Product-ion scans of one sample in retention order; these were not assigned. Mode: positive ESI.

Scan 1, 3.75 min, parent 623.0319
623.0316 97
558.0147 36
540.0040 100
477.9850 40
475.9900 24
455.9825 23
415.9661 16
413.9704 16
393.9640 23
331.9447 14

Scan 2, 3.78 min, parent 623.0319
623.0313 89
558.0152 32
540.0042 100
477.9856 39
475.9902 23
455.9826 20
415.9664 13
413.9709 15
393.9636 23
331.9446 15

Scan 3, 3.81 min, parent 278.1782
233.1177 67
218.0932 73
205.0842 55
204.0760 36
191.0680 100
179.0667 38
155.0650 39
117.0459 67
105.0448 57
91.0276 50

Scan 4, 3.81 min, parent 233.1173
233.1182 43
218.0917 100
217.0864 35
205.0821 50
204.0769 47
203.0686 97
202.0616 30
191.0665 67
105.0450 35
91.0276 36

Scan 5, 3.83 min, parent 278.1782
233.1175 66
218.0930 71
205.0842 52
203.0689 36
191.0679 100
179.0665 37
155.0651 38
117.0459 65
105.0448 56
91.0275 48

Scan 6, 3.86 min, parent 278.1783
233.1176 62
218.0934 70
205.0842 58
204.0759 34
191.0679 100
179.0668 40
155.0652 41
117.0460 69
105.0447 58
91.0275 47

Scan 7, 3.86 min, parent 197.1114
197.1122 27
169.1136 23
154.0524 100
150.9471 12
141.1181 12
124.0885 48
98.9487 31
98.0344 40
72.0510 26
70.0354 47

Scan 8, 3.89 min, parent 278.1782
233.1173 70
218.0933 72
205.0842 60
203.0686 37
191.0677 100
179.0660 37
155.0647 36
117.0456 77
105.0448 60
91.0277 53

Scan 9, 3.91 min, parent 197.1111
197.1100 25
169.1143 27
154.0534 100
134.9746 13
132.9353 12
124.9954 17
124.0900 32
98.9507 17
98.0337 42
70.0351 45

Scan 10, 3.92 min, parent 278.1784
233.1168 50
218.0921 77
205.0838 55
203.0683 38
191.0681 100
179.0668 44
155.0649 50
117.0458 64
105.0448 68
91.0273 50

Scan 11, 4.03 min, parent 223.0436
210.9923 13
208.9958 100
208.0166 9
207.0159 54
192.9817 8
191.9829 7
190.9834 62
169.0163 7
151.0023 7
130.9789 9

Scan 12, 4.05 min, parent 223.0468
210.9935 7
209.9944 13
208.9951 100
208.0167 6
207.0162 50
196.9599 6
191.9836 6
190.9833 50
169.0166 8
151.0029 11

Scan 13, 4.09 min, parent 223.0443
209.9980 16
208.9949 100
208.0132 20
207.0173 54
195.0823 12
190.9821 46
169.0155 13
148.9901 14
130.9785 36
109.0387 14

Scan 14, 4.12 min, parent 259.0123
184.9703 10
177.0149 7
167.0027 33
148.9912 56
134.9725 7
130.9790 100
118.9772 6
116.9620 10
112.9703 7
98.9494 28

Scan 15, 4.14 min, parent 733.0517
644.0093 46
623.0299 12
622.0278 100
602.0236 12
386.0124 12
377.0085 48
167.0029 19
150.9856 10
148.9914 40
130.9786 32

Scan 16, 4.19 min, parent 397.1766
397.1746 100
395.2108 3
311.1353 6
148.9912 10
130.9789 10
112.9643 5
98.9506 3

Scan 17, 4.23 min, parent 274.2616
274.2616 100
257.2529 3
256.2489 23
230.2315 5
205.0832 2
148.9910 3
106.0605 4
102.0670 5
88.0470 4
70.0355 3

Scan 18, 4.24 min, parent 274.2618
274.2621 100
256.2507 14
230.2321 5
212.2209 2
155.0669 3
148.9898 3
106.0618 9
102.0679 6
88.0483 11
70.0363 3

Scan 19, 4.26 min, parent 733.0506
645.0208 16
644.0093 64
623.0311 12
622.0262 100
602.0211 14
386.0107 13
377.0100 62
167.0029 12
148.9912 48
130.9793 53

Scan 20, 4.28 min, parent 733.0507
645.0142 11
644.0132 75
623.0289 11
622.0286 100
602.0193 13
386.0167 14
377.0083 44
167.0015 16
148.9912 30
130.9795 48

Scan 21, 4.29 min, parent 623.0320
623.0317 93
558.0151 35
540.0037 100
477.9851 40
475.9899 23
455.9833 23
415.9667 15
413.9707 15
393.9639 24
331.9448 14

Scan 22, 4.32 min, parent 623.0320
623.0316 89
558.0157 32
540.0043 100
477.9863 36
475.9904 23
455.9830 22
415.9672 14
413.9708 17
393.9643 24
331.9443 14

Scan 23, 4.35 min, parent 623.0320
623.0319 89
558.0154 33
540.0040 100
477.9861 40
475.9901 24
455.9828 22
415.9670 15
413.9713 18
393.9637 26
331.9446 14

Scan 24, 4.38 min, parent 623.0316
623.0312 100
558.0148 34
540.0040 100
477.9854 41
475.9901 23
455.9829 21
415.9662 14
413.9706 16
393.9638 26
331.9442 16

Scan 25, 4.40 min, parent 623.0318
623.0308 89
558.0148 32
540.0035 100
477.9856 39
475.9888 23
455.9825 21
415.9663 14
413.9707 14
393.9641 25
331.9443 13

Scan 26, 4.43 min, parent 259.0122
184.9706 7
167.0029 41
166.9563 10
148.9921 79
134.9748 6
131.9809 6
130.9789 100
116.9617 11
112.9669 8
98.9501 23

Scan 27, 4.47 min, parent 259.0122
184.9700 6
167.0029 39
148.9917 62
136.9942 6
134.9755 10
130.9789 100
116.9622 17
112.9671 12
100.9678 7
98.9487 34

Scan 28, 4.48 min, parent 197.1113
197.1124 18
169.1140 15
154.0537 100
153.0471 17
124.0890 36
116.9629 13
98.9507 25
98.0341 63
72.0515 21
70.0359 46

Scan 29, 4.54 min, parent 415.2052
135.0579 15
133.0422 3
130.9790 2
120.0651 14
119.0618 100
117.0470 1
108.0654 3
107.0607 9
105.0433 1
91.0269 3

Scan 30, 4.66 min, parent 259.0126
202.9798 7
167.0034 39
166.9572 13
148.9913 76
136.0524 8
134.9728 11
130.9790 100
118.9827 9
116.9636 10
98.9501 44

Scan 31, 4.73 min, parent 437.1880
437.1874 100
303.1106 12
223.0334 7
167.0037 6
148.9923 5
130.9780 6

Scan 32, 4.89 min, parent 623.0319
623.0311 94
558.0143 34
540.0037 100
477.9852 41
475.9892 23
455.9828 21
415.9668 13
413.9713 16
393.9640 25
331.9444 13

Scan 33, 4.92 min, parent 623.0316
623.0314 86
558.0149 33
540.0040 100
477.9854 41
475.9891 24
455.9827 20
415.9664 14
413.9711 15
393.9641 24
331.9444 14

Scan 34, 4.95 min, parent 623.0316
623.0316 88
558.0148 33
540.0040 100
477.9854 40
475.9896 25
455.9825 21
415.9662 14
413.9716 14
393.9634 24
331.9452 14

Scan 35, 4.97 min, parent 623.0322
623.0310 89
558.0148 33
540.0038 100
477.9846 39
475.9898 23
455.9825 22
415.9670 15
413.9712 17
393.9635 25
331.9438 16

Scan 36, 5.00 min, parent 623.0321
623.0320 89
558.0149 32
540.0042 100
477.9861 38
475.9899 25
455.9826 23
415.9666 14
413.9710 17
393.9640 25
331.9443 14

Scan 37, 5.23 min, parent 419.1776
419.1766 58
393.9583 43
331.9450 35
321.1303 32
289.9362 22
167.0016 58
148.9930 82
130.9799 100
112.9688 30
98.9502 36

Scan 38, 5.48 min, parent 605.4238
605.4240 100
271.1173 5

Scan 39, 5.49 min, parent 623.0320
623.0317 91
558.0154 35
540.0039 100
477.9852 41
475.9897 25
455.9830 22
415.9666 15
413.9706 16
393.9640 26
331.9447 13

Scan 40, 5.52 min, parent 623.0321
623.0319 91
558.0152 33
540.0038 100
477.9855 39
475.9898 25
455.9828 20
415.9663 15
413.9710 15
393.9639 27
331.9446 12

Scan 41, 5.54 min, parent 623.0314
623.0312 88
558.0149 33
540.0037 100
477.9856 33
475.9892 22
455.9836 21
415.9670 13
413.9713 14
393.9636 24
331.9444 14

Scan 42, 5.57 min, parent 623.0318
623.0316 94
558.0153 36
540.0038 100
477.9852 41
475.9898 25
455.9832 22
415.9662 14
413.9708 17
393.9632 27
331.9440 14

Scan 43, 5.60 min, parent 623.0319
623.0318 83
558.0151 32
540.0042 100
477.9847 38
475.9904 22
455.9827 19
415.9667 15
413.9706 15
393.9641 25
331.9449 13

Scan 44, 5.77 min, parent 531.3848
531.3844 100
419.2263 5
363.1607 14
307.0990 14
251.0321 6

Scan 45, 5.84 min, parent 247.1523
165.0921 10
154.0521 22
153.0430 5
148.0655 30
124.0640 100
120.0572 13
108.0365 6
107.0356 5
98.0354 9
70.0378 5

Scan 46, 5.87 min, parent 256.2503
256.2498 100
172.1484 5
102.0660 13
88.0492 21
74.0308 6

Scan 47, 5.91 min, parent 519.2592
519.2605 100
517.3723 9
363.1630 11
307.0979 5
181.0634 7

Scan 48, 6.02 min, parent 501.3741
501.3741 100
498.2735 4

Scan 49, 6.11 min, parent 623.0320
623.0316 84
558.0153 35
540.0037 100
477.9855 38
475.9901 24
455.9822 23
415.9662 15
413.9705 18
393.9643 27
331.9443 13

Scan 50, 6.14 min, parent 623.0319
623.0314 100
558.0150 35
540.0033 100
477.9857 39
475.9896 25
455.9822 22
415.9674 16
413.9712 15
393.9637 26
331.9442 15

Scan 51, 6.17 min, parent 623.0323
623.0319 98
558.0151 36
540.0042 100
477.9852 45
475.9882 24
455.9834 23
415.9666 14
413.9716 17
393.9648 25
331.9450 15

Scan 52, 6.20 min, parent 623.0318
623.0316 99
558.0152 33
540.0036 100
477.9856 43
475.9894 28
455.9828 24
415.9657 14
413.9702 16
393.9635 27
331.9438 13

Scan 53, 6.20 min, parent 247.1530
189.0948 5
165.0955 10
154.0530 10
153.0453 4
148.0659 26
124.0638 100
120.0563 10
107.0357 9
98.0327 7
83.0347 4

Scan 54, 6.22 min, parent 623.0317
623.0319 97
558.0157 32
540.0039 100
477.9854 44
475.9908 24
455.9830 22
415.9668 15
413.9711 16
393.9632 28
331.9449 15

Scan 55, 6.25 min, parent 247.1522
165.0959 6
154.0535 5
148.0662 25
125.0671 10
124.0633 100
120.0567 17
107.0361 6
98.0339 5
83.0330 5
70.0365 3

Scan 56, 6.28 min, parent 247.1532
165.0926 9
154.0534 8
148.0656 20
125.0667 11
124.0637 100
120.0574 11
107.0356 11
98.0346 5
83.0326 7

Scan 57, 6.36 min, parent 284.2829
284.2844 100
163.1292 3
116.0825 6
102.0662 6
93.0446 4
88.0479 11
83.0579 7
71.0582 3

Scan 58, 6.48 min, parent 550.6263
550.6270 100
298.3356 8

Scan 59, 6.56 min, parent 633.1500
633.1506 100
363.1769 2
357.0581 5
356.0605 3
355.0624 2
301.0509 3
300.0529 2
225.0392 2
224.0493 2
179.0480 2

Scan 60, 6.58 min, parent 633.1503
633.1484 100
631.5226 3
357.0576 7
356.0656 3
355.0612 5
301.0438 2
300.0484 2
286.9950 3
285.0011 3
223.0477 3

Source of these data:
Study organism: Skin microbe isolates
Instrument: impact HD
Study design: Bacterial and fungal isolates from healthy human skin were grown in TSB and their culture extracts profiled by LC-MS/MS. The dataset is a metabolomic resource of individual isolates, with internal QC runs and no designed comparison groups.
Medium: TSB
Extract: SPE HLB, 100% MeOH elution
Setting: human skin isolate
Material: culture extract of skin isolate
Data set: Human Skin Microbiome Isolates
